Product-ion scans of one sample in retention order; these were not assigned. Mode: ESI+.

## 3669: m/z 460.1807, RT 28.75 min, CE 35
443.050 (6), 438.051 (5), 314.130 (19), 313.144 (3), 213.015 (3), 167.085 (59), 166.055 (100)

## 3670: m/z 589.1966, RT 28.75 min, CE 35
571.431 (100), 567.428 (20), 543.281 (26), 460.071 (40), 419.197 (38), 373.846 (24), 342.401 (34), 317.144 (18), 245.053 (22), 231.071 (22)

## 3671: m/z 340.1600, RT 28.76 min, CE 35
330.808 (17), 328.315 (21), 324.303 (17), 323.076 (12), 322.293 (99), 321.089 (100), 317.138 (18), 308.325 (23), 303.270 (10), 298.283 (17), 280.069 (10), 277.297 (31), 276.193 (19), 251.028 (11), 241.928 (10), 216.078 (9), 188.983 (9), 141.127 (14), 125.094 (11)

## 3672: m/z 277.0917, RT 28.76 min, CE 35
260.218 (7), 259.143 (49), 249.203 (5), 241.046 (7), 235.213 (100), 231.000 (70), 215.083 (4), 204.823 (5), 201.160 (3), 198.978 (2), 191.116 (5), 178.945 (5), 177.063 (6), 155.138 (2), 146.170 (2), 126.871 (14), 108.963 (2)

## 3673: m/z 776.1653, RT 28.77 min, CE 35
758.320 (7), 701.309 (14), 700.388 (3), 647.195 (100), 646.315 (7), 629.156 (2), 572.157 (31), 560.293 (2)

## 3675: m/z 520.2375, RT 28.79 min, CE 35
502.290 (4), 452.449 (5), 391.296 (3), 372.700 (5), 319.173 (2), 166.003 (100)

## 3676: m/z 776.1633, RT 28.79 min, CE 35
758.220 (11), 701.304 (15), 700.598 (5), 683.162 (3), 647.211 (100), 646.348 (9), 629.193 (3), 572.144 (38), 560.303 (4), 518.144 (3)

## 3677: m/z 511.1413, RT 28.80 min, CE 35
335.136 (100)

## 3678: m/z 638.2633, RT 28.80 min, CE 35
616.993 (28), 575.115 (28), 519.368 (21), 510.229 (30), 492.206 (100), 488.939 (19), 472.831 (71), 465.115 (27), 463.351 (25), 457.488 (21), 340.049 (25), 338.900 (40), 320.956 (80), 296.795 (36), 293.983 (28), 293.263 (79), 209.090 (21)

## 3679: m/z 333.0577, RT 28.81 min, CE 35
324.866 (33), 316.176 (45), 315.212 (100), 314.275 (73), 311.205 (25), 300.712 (13), 295.712 (20), 289.167 (85), 288.262 (54), 287.131 (44), 256.043 (14), 252.134 (18), 243.024 (48), 215.115 (10), 213.144 (39), 201.003 (11), 170.116 (24), 167.885 (11), 129.093 (10)

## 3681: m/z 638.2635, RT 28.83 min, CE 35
620.194 (31), 602.224 (33), 597.430 (16), 490.526 (17), 473.148 (64), 472.523 (55), 458.473 (15), 444.155 (14), 339.020 (100), 321.268 (47), 296.994 (17), 296.320 (20), 292.948 (9), 273.280 (18)

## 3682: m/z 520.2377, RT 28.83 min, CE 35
502.345 (2), 388.091 (4), 354.991 (2), 317.033 (3), 298.223 (3), 166.057 (100)

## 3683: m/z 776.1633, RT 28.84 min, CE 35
758.241 (12), 757.129 (2), 701.295 (15), 683.304 (3), 647.279 (100), 646.568 (14), 629.312 (3), 578.339 (2), 572.141 (34), 560.199 (5)

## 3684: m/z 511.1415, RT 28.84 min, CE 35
335.213 (100)

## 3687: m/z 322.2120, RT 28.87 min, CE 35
305.141 (100), 265.247 (5), 251.187 (15), 248.098 (25), 234.125 (36), 177.044 (10), 155.109 (9), 146.100 (3)

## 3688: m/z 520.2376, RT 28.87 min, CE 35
502.325 (4), 373.049 (2), 355.349 (4), 298.250 (4), 175.142 (2), 166.065 (100)

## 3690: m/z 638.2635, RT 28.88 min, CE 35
620.898 (24), 620.079 (18), 584.398 (9), 573.762 (7), 557.346 (14), 548.124 (11), 525.352 (16), 509.310 (20), 504.230 (18), 491.276 (10), 489.922 (10), 473.285 (13), 472.652 (12), 462.115 (15), 438.468 (6), 426.917 (10), 382.028 (7), 338.984 (75), 320.933 (100), 293.152 (35)

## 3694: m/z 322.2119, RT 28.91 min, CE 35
305.203 (100), 265.159 (6), 251.172 (22), 248.232 (24), 234.200 (43), 177.065 (10), 155.140 (8), 146.135 (3)

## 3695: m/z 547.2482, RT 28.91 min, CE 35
529.396 (2), 527.999 (3), 502.227 (3), 481.038 (2), 414.866 (2), 382.005 (100), 220.120 (39)

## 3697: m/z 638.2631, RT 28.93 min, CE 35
620.208 (21), 592.801 (24), 545.843 (28), 520.254 (15), 473.310 (52), 463.205 (17), 373.355 (18), 338.932 (37), 320.920 (100), 311.135 (24), 303.178 (15), 292.887 (53)

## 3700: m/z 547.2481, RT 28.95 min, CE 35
499.456 (3), 481.263 (2), 381.953 (100), 220.035 (40), 219.189 (2)

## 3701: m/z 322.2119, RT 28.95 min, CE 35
305.220 (100), 304.273 (9), 265.264 (4), 251.145 (26), 248.125 (18), 234.136 (41), 177.084 (9), 155.040 (7), 146.173 (3)

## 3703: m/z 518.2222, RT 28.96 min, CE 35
501.273 (4), 500.388 (5), 490.960 (3), 489.069 (3), 403.410 (2), 389.204 (7), 388.334 (26), 371.163 (3), 334.671 (2), 317.270 (5), 299.073 (6), 234.968 (4), 166.055 (100)

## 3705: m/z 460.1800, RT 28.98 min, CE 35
165.958 (100)

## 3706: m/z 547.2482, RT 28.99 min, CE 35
524.805 (3), 503.268 (3), 440.256 (2), 415.192 (7), 385.121 (3), 382.007 (100), 220.087 (52)

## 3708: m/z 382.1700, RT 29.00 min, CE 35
364.245 (2), 220.061 (100)

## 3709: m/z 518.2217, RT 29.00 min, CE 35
474.281 (2), 389.391 (7), 388.262 (7), 387.117 (2), 386.257 (4), 371.069 (4), 334.722 (3), 317.291 (6), 299.169 (4), 166.003 (100)

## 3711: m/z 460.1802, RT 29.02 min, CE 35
165.964 (100)

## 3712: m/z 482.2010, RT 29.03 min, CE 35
464.265 (7), 332.296 (2), 320.349 (3), 299.263 (4), 166.100 (100)

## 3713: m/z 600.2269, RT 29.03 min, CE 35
591.399 (11), 585.758 (9), 583.704 (9), 566.637 (14), 556.168 (11), 512.035 (9), 511.004 (12), 510.210 (32), 485.164 (21), 471.263 (47), 467.346 (10), 438.273 (12), 437.258 (9), 435.250 (28), 411.246 (11), 369.390 (20), 314.211 (9), 298.163 (100), 267.210 (10), 244.023 (7)

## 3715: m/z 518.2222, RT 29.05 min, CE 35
501.586 (5), 500.605 (5), 490.690 (2), 389.140 (3), 388.209 (4), 370.758 (3), 335.127 (4), 166.087 (100), 162.877 (2)

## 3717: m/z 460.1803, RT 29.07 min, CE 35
166.072 (100)

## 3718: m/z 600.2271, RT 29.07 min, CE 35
582.574 (19), 556.485 (28), 535.936 (34), 512.923 (19), 507.192 (19), 485.019 (100), 481.939 (19), 468.137 (19), 467.250 (88), 460.327 (41), 453.187 (65), 452.278 (21), 451.020 (15), 438.147 (26), 420.219 (22), 417.222 (21), 367.092 (27), 339.292 (27), 298.183 (48), 249.208 (15)

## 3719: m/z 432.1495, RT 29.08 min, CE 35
414.253 (26), 413.351 (46), 397.096 (2), 326.258 (3), 323.175 (13), 300.165 (100), 295.023 (19), 285.126 (4), 284.169 (25), 282.236 (17), 277.016 (2), 270.105 (25), 266.192 (4), 264.134 (12), 259.009 (6), 252.079 (7), 246.196 (10), 241.130 (6), 179.913 (4), 150.022 (3), 144.972 (4), 138.005 (47)

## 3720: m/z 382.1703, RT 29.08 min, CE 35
364.138 (8), 253.036 (3), 220.158 (100), 202.174 (6), 135.909 (4)

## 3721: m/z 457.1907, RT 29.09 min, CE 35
448.891 (35), 411.038 (19), 404.282 (19), 400.264 (45), 393.365 (19), 342.909 (100), 338.131 (21), 321.143 (69), 279.301 (18), 200.248 (26), 153.996 (24), 150.153 (26), 136.041 (29)

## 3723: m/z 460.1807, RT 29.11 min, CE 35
452.068 (9), 443.141 (7), 441.287 (3), 425.396 (4), 400.421 (3), 332.945 (3), 329.135 (6), 314.146 (53), 311.311 (2), 299.280 (4), 291.187 (9), 253.256 (2), 218.992 (3), 188.805 (3), 187.909 (2), 174.983 (3), 167.075 (97), 166.094 (100), 155.825 (3)

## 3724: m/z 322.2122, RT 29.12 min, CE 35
306.215 (21), 305.250 (100), 265.217 (10), 251.175 (5), 249.278 (7), 248.205 (43), 235.261 (6), 234.149 (39), 178.149 (2), 177.080 (20), 172.172 (3), 157.195 (2), 155.108 (16), 146.150 (7), 112.038 (3)

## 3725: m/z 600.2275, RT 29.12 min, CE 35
580.689 (31), 572.131 (55), 556.378 (29), 554.304 (57), 510.127 (22), 492.122 (38), 485.316 (100), 298.174 (67), 261.057 (31)

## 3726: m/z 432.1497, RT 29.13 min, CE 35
415.211 (3), 414.170 (18), 413.286 (18), 396.281 (6), 387.049 (3), 326.085 (3), 323.273 (10), 311.717 (2), 300.121 (100), 295.110 (18), 284.161 (21), 282.083 (12), 270.081 (21), 266.166 (3), 264.122 (9), 258.770 (6), 252.049 (6), 246.061 (6), 241.132 (6), 234.135 (4), 200.086 (2), 180.122 (8), 161.953 (3), 138.000 (28), 133.047 (3)

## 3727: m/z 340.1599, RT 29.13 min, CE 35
331.803 (4), 330.796 (8), 323.181 (38), 322.175 (36), 321.244 (100), 317.219 (5), 311.939 (3), 307.191 (18), 305.000 (4), 304.043 (6), 303.072 (6), 298.220 (3), 294.153 (5), 293.226 (3), 290.339 (5), 284.955 (10), 283.246 (3), 265.275 (3), 257.846 (4), 250.212 (3), 247.258 (3), 240.168 (3), 236.021 (6), 210.111 (3), 199.107 (3), 186.175 (5), 155.150 (3), 127.890 (3)

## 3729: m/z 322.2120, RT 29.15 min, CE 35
306.230 (20), 305.238 (100), 265.242 (11), 251.213 (5), 249.216 (7), 248.215 (48), 235.235 (6), 234.169 (43), 178.125 (2), 177.116 (23), 172.196 (3), 157.159 (3), 155.136 (18), 129.148 (4), 112.079 (3)

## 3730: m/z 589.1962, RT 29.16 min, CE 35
580.474 (20), 571.312 (48), 570.352 (77), 543.061 (100), 525.005 (26), 491.136 (26), 466.189 (29), 441.464 (29), 416.057 (32), 409.257 (32), 374.074 (64), 248.135 (32)

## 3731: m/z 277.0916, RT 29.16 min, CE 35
263.136 (2), 260.111 (6), 258.996 (38), 249.222 (2), 247.987 (5), 236.983 (2), 235.857 (3), 235.110 (100), 231.108 (47), 204.984 (9), 201.208 (4), 196.161 (2), 178.996 (4), 177.030 (6), 165.109 (6), 127.016 (10)

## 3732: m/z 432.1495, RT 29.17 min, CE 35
423.283 (5), 414.200 (21), 413.343 (25), 396.358 (4), 388.190 (3), 378.035 (2), 353.350 (3), 351.179 (2), 328.099 (3), 326.197 (5), 323.212 (10), 300.185 (100), 295.111 (20), 284.256 (18), 282.111 (23), 270.184 (23), 266.214 (8), 263.988 (6), 259.156 (8), 252.044 (5), 246.148 (10), 241.025 (6), 234.210 (3), 180.097 (8), 161.991 (3), 145.052 (6), 137.972 (45)

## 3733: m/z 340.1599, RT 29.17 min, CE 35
334.258 (14), 331.128 (5), 323.168 (43), 322.065 (100), 321.134 (66), 312.373 (16), 310.184 (5), 304.301 (5), 303.370 (14), 296.309 (9), 289.157 (4), 288.185 (7), 278.343 (6), 276.855 (4), 268.287 (8), 253.144 (7), 234.778 (4), 226.215 (4), 207.944 (3), 177.099 (6), 174.957 (5), 151.163 (5)

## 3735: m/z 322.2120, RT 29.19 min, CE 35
306.207 (21), 305.258 (100), 265.207 (11), 251.143 (4), 249.223 (7), 248.195 (46), 235.169 (6), 234.162 (38), 178.153 (2), 177.108 (21), 172.170 (3), 157.186 (3), 155.143 (16), 146.149 (7), 129.119 (4), 112.076 (3)

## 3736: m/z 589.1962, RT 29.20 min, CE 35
570.240 (100), 568.576 (39), 545.336 (42), 543.793 (42), 474.212 (31), 464.566 (95), 442.460 (31), 441.533 (50), 413.250 (61), 333.209 (39), 298.868 (62), 244.861 (23), 235.132 (42), 227.184 (81), 187.023 (39)

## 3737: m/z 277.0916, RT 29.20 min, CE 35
268.012 (3), 259.160 (29), 258.129 (2), 256.306 (2), 245.897 (5), 241.061 (4), 237.229 (2), 235.100 (100), 233.156 (2), 230.927 (41), 221.278 (2), 204.944 (9), 202.888 (2), 201.243 (2), 196.064 (8), 179.129 (2), 177.050 (10), 165.087 (3), 162.982 (2), 126.948 (10)

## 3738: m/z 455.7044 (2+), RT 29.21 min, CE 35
597.396 (34), 448.813 (14), 438.319 (44), 437.091 (100), 432.779 (14), 428.432 (20), 412.296 (41), 411.199 (38), 409.344 (14), 402.096 (16), 399.174 (10), 379.194 (13), 374.225 (11), 368.049 (18), 367.347 (20), 356.206 (32), 343.205 (18), 327.115 (10), 324.483 (20), 299.230 (24), 261.921 (17), 236.150 (13), 235.095 (12), 225.987 (14), 206.838 (45)

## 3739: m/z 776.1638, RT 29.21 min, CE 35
758.282 (12), 701.305 (17), 700.520 (3), 683.214 (3), 647.337 (100), 646.597 (15), 629.275 (2), 578.230 (3), 572.222 (42), 560.199 (3)

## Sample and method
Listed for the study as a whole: Petroselinum crispum, blank sample
Instrument: LTQ-FT (Thermo Fisher Scientific)
Run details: cultivar: Paramount; tissue: root; organism: Petroselinum crispum; treatment: cultivation shelf grown, 34S labeled
Data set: LC-MS analysis of parsley
